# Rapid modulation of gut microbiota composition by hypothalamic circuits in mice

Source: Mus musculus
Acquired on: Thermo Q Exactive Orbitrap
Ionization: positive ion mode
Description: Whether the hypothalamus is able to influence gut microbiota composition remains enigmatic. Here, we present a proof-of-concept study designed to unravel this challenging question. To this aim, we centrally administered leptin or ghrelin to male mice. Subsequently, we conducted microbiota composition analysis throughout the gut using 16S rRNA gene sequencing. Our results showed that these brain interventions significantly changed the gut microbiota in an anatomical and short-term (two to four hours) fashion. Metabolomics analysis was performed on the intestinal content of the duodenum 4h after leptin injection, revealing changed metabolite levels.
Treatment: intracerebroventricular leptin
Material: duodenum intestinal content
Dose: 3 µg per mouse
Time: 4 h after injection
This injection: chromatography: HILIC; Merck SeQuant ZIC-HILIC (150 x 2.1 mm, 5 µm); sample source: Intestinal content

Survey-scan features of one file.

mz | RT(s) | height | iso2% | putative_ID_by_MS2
219.1337 | 635 | 3.3e6 | - | C9H19N2O4+
90.0549 | 635 | 2.7e6 | - |
106.0863 | 635 | 2.5e6 | - | C4H12NO2+
125.9378 | 638 | 2.1e7 | - |
86.9086 | 638 | 9.2e6 | - |
127.9351 | 638 | 8.7e6 | - |
90.0913 | 638 | 4.3e6 | - |
303.1659 | 638 | 3.0e6 | - | C12H23N4O5+
200.0682 | 642 | 1.6e7 | 7 |
62.0602 | 642 | 1.3e7 | - |
139.1190 | 642 | 9.6e6 | - |
79.9897 | 648 | 2.0e8 | 10 |
132.1019 | 648 | 1.6e8 | - | C6H14NO2+
118.0862 | 648 | 7.5e7 | 8 |
83.0603 | 648 | 5.5e7 | - |
62.0603 | 648 | 4.7e7 | - |
122.9245 | 648 | 4.5e7 | - |
206.8857 | 648 | 1.5e7 | - |
133.1052 | 648 | 1.1e7 | - |
124.1000 | 648 | 8.0e6 | - |
290.8468 | 648 | 7.6e6 | - |
90.0549 | 648 | 5.9e6 | - |
72.0808 | 648 | 4.8e6 | - |
104.1069 | 648 | 4.7e6 | - |
86.0964 | 648 | 4.7e6 | - | C5H12N+
187.1076 | 648 | 3.2e6 | - |
292.8448 | 648 | 2.3e6 | - |
70.0652 | 648 | 2.0e6 | - |
116.0706 | 651 | 7.2e7 | - |
122.0844 | 651 | 1.7e7 | - |
150.0583 | 651 | 1.5e7 | - | Methionine, C5H11NO2S [M+H]+
121.0648 | 651 | 4.8e6 | - |
156.0720 | 651 | 4.2e6 | - |
176.1134 | 651 | 3.4e6 | - |
166.0862 | 654 | 3.4e7 | - | Phenylalanine, C9H11NO2 [M+H]+
104.0706 | 654 | 2.2e7 | 4 |
138.0913 | 654 | 6.2e6 | - | C8H12NO+
87.0441 | 654 | 2.0e6 | - |
126.0220 | 658 | 3.6e8 | 4 |
143.0485 | 658 | 7.2e7 | - |
